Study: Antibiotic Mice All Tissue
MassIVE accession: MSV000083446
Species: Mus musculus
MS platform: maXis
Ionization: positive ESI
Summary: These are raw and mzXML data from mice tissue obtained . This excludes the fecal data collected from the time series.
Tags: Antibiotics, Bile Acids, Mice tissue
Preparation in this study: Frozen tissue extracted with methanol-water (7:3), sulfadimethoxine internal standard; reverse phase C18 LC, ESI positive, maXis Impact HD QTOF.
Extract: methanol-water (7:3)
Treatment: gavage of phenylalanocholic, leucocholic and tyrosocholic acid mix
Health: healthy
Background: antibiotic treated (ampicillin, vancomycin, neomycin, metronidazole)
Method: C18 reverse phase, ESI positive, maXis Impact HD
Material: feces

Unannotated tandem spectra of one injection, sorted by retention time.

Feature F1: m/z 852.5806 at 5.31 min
{"peak_mz": [379.2941,361.2844,380.2959,362.2854,365.3186,381.2978,359.2314,229.1544,344.2567],
 "abundance": [100,65,25,15,9,8,6,5,5]}

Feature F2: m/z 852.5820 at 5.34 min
{"peak_mz": [379.2943,361.2850,380.2995,362.2913,177.0510,161.0566,229.1581,246.1511,85.0281,136.1137,363.2651,451.2990,377.2029,496.2734,307.2709,613.1846,116.0678,364.1992,187.0983,226.1198,382.2968,345.2880,344.2111,733.3802,167.0631,233.0813,120.0882,431.1457],
 "abundance": [100,58,32,10,7,6,6,6,6,5,5,5,5,5,5,5,5,5,4,4,4,4,4,4,4,4,4,4]}

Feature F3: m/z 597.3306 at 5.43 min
{"peak_mz": [238.0857,210.0903,323.1735,256.0985,239.0882,351.1708,228.0959,86.0974,211.0948,116.0677,369.1820,232.1679,352.1649,197.0825,295.1770,436.2653,165.0927,167.0769,191.1152,259.1182,296.1841,465.2538,121.1017,215.1815,141.0212],
 "abundance": [100,58,30,23,16,13,10,9,9,6,6,6,6,6,6,5,5,5,5,5,5,5,5,4,4]}

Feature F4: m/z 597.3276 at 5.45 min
{"peak_mz": [238.0869,210.0887,256.0931,323.1747,228.0994,197.0800,239.0939,232.1741,369.1777,324.1748,229.1582,230.1578,199.1500,211.0889,345.2334,240.1003,279.1689,170.0939,152.0139,229.1141,191.0794,299.1344,412.2484,594.2823,250.0668,257.1080,491.2485,351.1631],
 "abundance": [100,32,28,22,16,14,12,11,9,8,7,6,6,6,6,6,6,5,5,5,5,5,5,5,5,5,5,4]}

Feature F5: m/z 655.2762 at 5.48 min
{"peak_mz": [655.2753,165.0899,175.1491,461.2639,255.2096,342.0769,86.0983,365.2327,226.1747,109.1026,169.0759,229.1031,139.0829,200.0683,419.2996,200.0213,346.2059,147.1054,347.2248,207.0315,141.0117,211.1529,120.0546,337.2452,143.0806,163.0727,137.0844,146.0584],
 "abundance": [100,23,7,6,5,5,5,4,4,4,4,4,4,4,4,4,4,4,4,3,3,3,3,3,3,3,3,3]}

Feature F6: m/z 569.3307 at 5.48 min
{"peak_mz": [200.1070,313.1907,341.1845,201.1037,116.0697,314.1945,379.2892,228.0997,126.0602,259.1183,95.0494,229.1016,267.0938,332.2934,353.0207,117.0730,196.1142,151.1139,230.0586,158.0976,147.0468,150.1327,263.0775,436.3033,473.2075,566.3493,393.1962],
 "abundance": [100,75,26,14,13,11,7,7,7,6,6,6,6,6,6,6,6,5,5,5,5,5,5,5,5,5,5]}

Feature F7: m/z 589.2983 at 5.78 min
{"peak_mz": [589.2973,379.1629,446.2390,492.2436,333.1546,493.2469,360.1645,380.1647,381.3045,218.0616,334.1725,200.1461,361.1606,237.1703,277.2090,157.0972,163.1482,147.0546,299.1732,447.2453,297.2196,401.1528,177.0898,223.2005,397.3188,299.2452,116.0644,344.1501],
 "abundance": [100,41,21,20,15,13,11,9,9,7,7,7,7,7,7,6,6,6,6,6,6,6,5,5,5,5,5,5]}

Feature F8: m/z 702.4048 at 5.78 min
{"peak_mz": [333.1815,474.2555,334.1798,229.1567,116.0696,361.1607,337.2326,288.1741,430.2343,287.1831,446.2719,387.1824,332.1238,240.1740,431.2501,459.3023,123.0866,587.3164,102.0514,289.1459,327.2062,527.3303,425.1715,414.0589,428.2331,315.1388,339.1773,433.2372],
 "abundance": [100,17,15,10,9,8,7,7,7,7,7,6,6,6,6,6,5,5,5,5,5,5,5,5,5,5,5,5]}

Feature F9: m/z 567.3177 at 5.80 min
{"peak_mz": [226.0844,198.0910,227.0875,199.0903,151.0732,116.0695,229.1555,86.0980,165.0941,191.1083,205.1209,201.1598,230.1544,147.9996],
 "abundance": [100,48,19,18,16,14,9,8,5,5,4,4,4,4]}

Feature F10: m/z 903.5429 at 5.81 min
{"peak_mz": [589.2968,590.3052,591.3099,592.2953,590.2388,452.2368,229.1494],
 "abundance": [100,41,15,5,5,4,4]}

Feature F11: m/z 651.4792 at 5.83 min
{"peak_mz": [337.2323,338.2366,217.1565,473.3321,187.1446,335.2121,123.1140,119.0828,473.2978,165.0903,417.3341,204.1459,203.1788,237.1892,337.1926,109.0996,457.3727,161.1393,255.1144,175.1499,145.1058,213.1637,201.1670,649.3847,147.1134,439.3513,315.1193,137.0987],
 "abundance": [100,19,13,12,9,9,7,7,6,6,6,6,6,6,6,6,5,5,5,5,5,5,5,5,5,5,5,4]}

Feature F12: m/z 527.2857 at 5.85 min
{"peak_mz": [333.2417,123.0451,305.2481,147.0449,334.2408,189.0526,97.1022,95.0827,306.2486,370.2421,124.0484,137.0566,398.2508,357.2134,399.2584,217.0460,135.1149,409.2412,203.0751,229.0899,399.2301,137.1271,303.2006,373.1250,109.0903,139.0591,163.0767,191.1019],
 "abundance": [100,58,18,16,14,12,11,8,8,8,8,8,7,7,7,6,6,6,6,6,6,5,5,5,5,5,5,5]}

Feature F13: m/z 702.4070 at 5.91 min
{"peak_mz": [333.1793,334.1826,287.1733,229.1538,446.2618,474.2577],
 "abundance": [100,20,10,6,5,5]}

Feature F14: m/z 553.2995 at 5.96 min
{"peak_mz": [151.0749,217.0835,175.0737,191.1044,247.0937,177.0850,167.0739,309.1558,442.2826,359.2573,229.0561,163.0760,105.0739,317.1098,360.2616,218.0899,376.2623,130.0850,491.2747,152.0781,155.0176,273.0736,98.9774,129.1009,188.0696],
 "abundance": [100,32,27,25,15,12,8,7,7,7,6,5,5,5,5,5,4,4,4,4,4,4,4,4,4]}

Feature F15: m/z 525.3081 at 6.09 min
{"peak_mz": [184.0750,269.1632,185.0774,297.1568,270.1613,297.1313,199.1794,350.3083,145.1101],
 "abundance": [100,39,14,9,6,5,4,4,4]}

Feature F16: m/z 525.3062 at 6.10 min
{"peak_mz": [184.0754,269.1646,185.0750,270.1666,297.1664,184.0451,235.1090],
 "abundance": [100,16,11,11,8,7,5]}

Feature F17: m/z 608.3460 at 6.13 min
{"peak_mz": [165.0903,413.3342,166.0927,431.3269,163.1510,253.1864,381.3178,167.0670,167.1027,147.1192,159.1152,396.3257,411.3133,145.0990,413.3970,95.0832,162.1167,377.3123,399.3321,123.0085,187.1543,491.2409,184.0451,253.1595,279.2039,432.3490,141.0145,137.0604],
 "abundance": [100,19,18,14,12,11,10,9,9,9,9,9,9,7,7,7,7,7,7,7,7,7,7,7,7,7,6,6]}

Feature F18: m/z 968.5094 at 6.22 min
{"peak_mz": [968.5120,924.4947,549.2469,551.7314,165.1727,230.1718,133.0671,555.2610,422.2595,925.4951,529.2909,197.0981,368.2847,435.1923,597.2982,797.5449],
 "abundance": [100,5,4,4,4,4,3,3,3,3,3,3,3,3,3,3]}

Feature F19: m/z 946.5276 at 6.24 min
{"peak_mz": [263.1373,569.3331,462.2419,577.3041,716.3997,525.3071,315.1693,831.4680,541.3361,229.1514,412.2289,570.3396,832.4665,717.4177,578.3024,428.2527,456.2498,603.3228,526.3027,463.2412,429.2558,497.3157,384.2277,684.3975,640.3676,264.1399,438.2350,413.2260],
 "abundance": [100,90,87,80,61,61,58,53,37,36,35,33,33,33,32,32,31,26,26,22,21,20,20,19,18,18,18,18]}

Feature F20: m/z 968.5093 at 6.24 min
{"peak_mz": [968.5172,506.2808,925.5055,583.2355,135.0807,190.0503,432.2457,522.2788,523.2220,965.3533,229.1911,924.4582,595.2787,364.9317,385.2495,555.2913,587.2894],
 "abundance": [100,7,7,6,6,5,5,5,5,5,5,5,5,5,5,4,4]}

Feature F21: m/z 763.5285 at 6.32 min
{"peak_mz": [393.2588,391.2460,394.2691,392.2410,507.3600,392.2110,159.1211,466.2771,393.2023,202.1700,305.2024,333.1846],
 "abundance": [100,31,17,10,5,5,5,5,4,4,4,4]}

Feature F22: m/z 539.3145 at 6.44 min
{"peak_mz": [483.2467,104.1071,146.9825,484.2528],
 "abundance": [100,46,10,5]}

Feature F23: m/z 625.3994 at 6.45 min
{"peak_mz": [622.0284,623.0306,540.0095,165.0875,477.9854,151.0772,217.0850,393.9651,413.9804,104.1026,558.0133,449.2693,247.0887,145.0981,191.1025,411.3364,129.9439,141.0243,205.1211,218.1905,335.2063,269.9276,84.0766,191.0732,415.9676,267.9370,309.9487,439.3404],
 "abundance": [100,33,16,14,11,10,9,8,8,7,6,6,6,5,5,5,5,5,5,5,5,5,5,5,4,4,4,4]}

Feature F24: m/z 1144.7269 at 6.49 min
{"peak_mz": [520.3395,521.3390,522.3438,520.2704,542.3136,104.1031],
 "abundance": [100,23,14,6,5,4]}

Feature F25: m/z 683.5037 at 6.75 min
{"peak_mz": [683.5101,214.1384,196.1292,219.2050,393.2553,187.0840,221.0792,509.3510,316.1060,198.1349,508.2623,280.2365,192.0518,99.0783,236.0793,139.1106,342.1931,259.1634,86.0964,184.0740],
 "abundance": [100,3,3,2,2,2,2,2,2,2,2,2,1,1,1,1,1,1,1,1]}

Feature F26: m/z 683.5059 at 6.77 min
{"peak_mz": [683.5063,393.2622,355.2444,186.1493,149.1347,342.2074,214.1531,152.0722,639.3203,279.2264,155.1080,230.1205,429.9580,351.2274,575.7782,369.2603,374.2239,436.1965,450.3897,118.0820,262.2297,508.2521,177.0476,394.2726,681.4971,291.2174,544.3181,263.1084],
 "abundance": [100,2,2,2,2,2,1,1,1,1,1,1,1,1,1,1,1,1,1,1,1,1,1,1,1,1,1,1]}

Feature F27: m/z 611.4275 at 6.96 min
{"peak_mz": [317.2073,203.1071,318.2094,123.0436,156.9633,201.1631,227.2372,544.4378,195.1001,95.0809,102.0931,110.1019,233.0836,199.0311,205.1236,453.3065,177.0579,276.2096,189.0884,201.0549,348.2538,161.0640,177.0887,191.1205,266.1402,277.2505],
 "abundance": [100,13,12,11,8,7,7,7,6,6,6,6,6,6,6,6,6,5,5,5,5,5,5,5,5,5]}

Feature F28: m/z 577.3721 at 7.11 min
{"peak_mz": [137.0591,161.0594,177.0911,163.0765,203.0687,277.0637,141.0173,178.0932,191.1024,466.3477,202.0613,233.0793,138.0622,205.1197,187.0653,541.3436,165.0920,247.1666,279.0802,542.3668,176.0848,147.1206,520.3081,151.0745,211.1510,467.3586,425.3398,66.9510],
 "abundance": [100,30,30,18,17,14,11,10,10,9,8,7,6,6,6,6,5,5,5,5,5,5,5,5,5,5,4,4]}

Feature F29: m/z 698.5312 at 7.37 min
{"peak_mz": [346.2703,375.2508,347.2753,347.2180,376.2485],
 "abundance": [100,30,24,12,6]}

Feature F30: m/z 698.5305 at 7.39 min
{"peak_mz": [346.2703,375.2477,347.2747,347.2169,376.2523,306.2744],
 "abundance": [100,34,27,11,7,4]}

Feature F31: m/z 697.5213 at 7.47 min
{"peak_mz": [697.5223,375.2509,306.2755,346.2685,472.3491,348.2761,124.0936,664.3794,205.1309,391.4026,536.4166,189.1163,695.5185,695.3278,155.0154,297.2168,503.2838],
 "abundance": [100,17,15,12,11,9,6,6,6,6,6,6,5,5,5,5,5]}

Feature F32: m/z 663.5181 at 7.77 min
{"peak_mz": [377.2626,309.2377,378.2658,310.2389,83.0895,224.0996,377.1914],
 "abundance": [100,45,22,9,5,4,4]}

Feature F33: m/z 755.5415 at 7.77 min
{"peak_mz": [401.2640,377.2670,184.0730,402.2735,378.2766,403.2181,215.0705,227.1732,307.1913,331.1682,363.1613],
 "abundance": [100,23,17,16,8,5,4,4,4,4,4]}

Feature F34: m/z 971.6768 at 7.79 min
{"peak_mz": [199.0217,377.2644,617.4053,618.4025,378.2731,459.3808,217.0226,200.0313,460.3957,619.4121,479.3353,245.2295,617.3556,322.0893,151.1095,327.2831,383.3712,437.3278,620.2370,500.1866,599.4471,330.2599,379.2657,234.0935,604.3659],
 "abundance": [100,67,65,18,16,11,8,8,8,7,6,6,6,6,6,6,6,5,5,5,5,5,5,5,5]}

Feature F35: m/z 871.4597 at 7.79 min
{"peak_mz": [377.2657,378.2683,162.9026,382.2445,419.3513,850.0089,308.9264,231.1306,377.2039],
 "abundance": [100,29,14,6,5,4,4,4,4]}

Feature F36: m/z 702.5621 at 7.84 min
{"peak_mz": [348.2867,377.2662,349.2862,349.2419,378.2661,184.0701,122.0694,699.5360,232.1405,299.1110,558.4628,86.0984,145.0620,391.2481,294.1160,435.2845,345.2069,347.2052,264.2680,348.2153,371.2610,459.3627,263.1922,348.1895,351.2373,687.4342,175.1259,347.2629],
 "abundance": [100,39,21,9,7,7,6,6,6,5,5,5,5,5,5,5,4,4,4,4,4,4,4,4,4,4,4,4]}

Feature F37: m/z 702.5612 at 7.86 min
{"peak_mz": [348.2872,377.2679,349.2889,378.2685,347.2533],
 "abundance": [100,64,34,11,7]}

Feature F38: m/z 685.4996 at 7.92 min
{"peak_mz": [331.2217,377.2653,332.2284,335.2662,227.1019,161.0898,683.4118,206.1783,301.0721,252.0922,276.0496,175.1058,239.0103,133.1102,161.0730],
 "abundance": [100,23,22,19,6,6,6,5,5,5,5,5,5,5,5]}

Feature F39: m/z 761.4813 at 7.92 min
{"peak_mz": [761.4836,184.0732,665.4539,664.4244,403.2850,377.2651,759.4955,455.1897,302.2113,265.1442,717.4803,127.0392,481.2914,744.4708],
 "abundance": [100,15,8,5,5,5,4,4,4,4,3,3,3,3]}

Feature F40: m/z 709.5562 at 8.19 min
{"peak_mz": [379.2819,353.2636,380.2856,354.2693,353.1957,707.4917,351.2525,128.1015,706.4687,611.4681,350.2188,377.2726,405.2191,133.0894],
 "abundance": [100,71,31,17,5,5,5,4,4,4,4,4,4,4]}

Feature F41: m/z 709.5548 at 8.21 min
{"peak_mz": [353.2624,379.2827,354.2674,377.2659,707.4584,380.2831,354.0746,244.1327,233.1600,355.2635,131.0582,197.1098,369.2014,379.2409,452.4044,206.1309,359.2093,147.0750,218.1286,380.2096,529.3738],
 "abundance": [100,79,24,11,9,8,6,6,6,6,5,5,5,5,5,5,5,5,5,5,5]}

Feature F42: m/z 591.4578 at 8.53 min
{"peak_mz": [591.4594,293.2064,321.2426,294.2137,365.0364,154.9944,142.9406,296.2488,164.1479,149.1321,257.2338,572.8642,249.1687,293.2654,174.1325],
 "abundance": [100,53,42,12,7,7,6,6,6,6,5,5,5,5,5]}

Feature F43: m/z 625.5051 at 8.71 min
{"peak_mz": [622.0302,623.0331,540.0061,541.0156,352.9534,308.9343,455.9903,269.9235,173.1442,477.9682,531.3384,154.1558,413.9892,187.1350,189.1142,476.0072,131.0809],
 "abundance": [100,29,13,10,6,6,6,5,5,5,5,5,5,4,4,4,4]}

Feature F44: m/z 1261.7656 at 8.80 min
{"peak_mz": [366.1375,204.0842,367.1471,176.1263,186.0773,367.1087],
 "abundance": [100,36,19,5,5,5]}

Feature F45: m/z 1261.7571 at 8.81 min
{"peak_mz": [366.1356,367.1425,204.0819,366.0660,186.0751,528.1915,206.0973,572.5367,401.2390],
 "abundance": [100,38,32,7,6,6,6,6,5]}

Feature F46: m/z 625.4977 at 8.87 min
{"peak_mz": [622.0307,623.0292,540.0089,478.0035,558.0218,109.1030,113.0896,201.9488,623.4291,393.9746,442.3739,170.9675,541.0090,149.1291,277.9317],
 "abundance": [100,34,24,10,8,6,5,5,5,4,4,4,4,4,4]}

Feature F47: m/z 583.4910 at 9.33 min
{"peak_mz": [299.1389,286.1341,300.1424,119.0861,197.1319,217.1898,145.1044,221.1551,183.1193,133.0993,195.1189,253.2151,149.0901,137.1292,185.1317,207.1362],
 "abundance": [100,16,14,8,8,7,7,6,6,6,5,5,5,5,4,4]}

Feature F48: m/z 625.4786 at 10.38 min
{"peak_mz": [622.0333,623.0288,540.0087,455.9881,415.9729,413.9791,621.9044,124.0897,477.7004,329.9484,477.9861],
 "abundance": [100,53,10,8,6,5,5,5,5,4,4]}

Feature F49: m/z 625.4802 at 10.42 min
{"peak_mz": [622.0290,623.0297,539.9807,540.0052,477.9941,558.0055,621.9615,415.9667,277.1486,354.9352,364.2568,541.0051,173.1243,327.3366,399.2252,173.0874,416.9673,475.9857],
 "abundance": [100,52,8,8,8,8,6,5,5,5,5,5,5,4,4,4,4,4]}

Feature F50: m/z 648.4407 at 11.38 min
{"peak_mz": [648.4370,186.1248,175.1364,226.9521,447.2909,621.4172,389.2538,563.3585,505.3294,380.2423,380.7531,467.3123,157.1035,622.4231,438.2852,117.0902,351.2266,388.2270,218.9165,496.8409,233.1695,371.2299,273.1887,206.8958,331.1985,467.7995,215.1412,247.8307],
 "abundance": [100,36,26,24,24,23,22,21,20,19,19,16,15,15,15,14,13,12,12,11,11,11,10,10,10,10,9,9]}

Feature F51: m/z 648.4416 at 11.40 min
{"peak_mz": [648.4417,447.2935,157.1024,226.9507,186.1260,215.1401,563.3758,621.4102,438.2879,505.3309,467.3083,244.1664,313.1927,390.2562,157.1251,216.9201,233.1753,380.7516,117.0914,389.2415,409.2692,380.2504,273.1816,322.2020,466.8046,506.3398,247.8281,496.3265],
 "abundance": [100,31,23,22,20,18,18,18,17,16,13,13,12,12,11,11,10,10,10,10,9,9,9,9,9,8,8,7]}
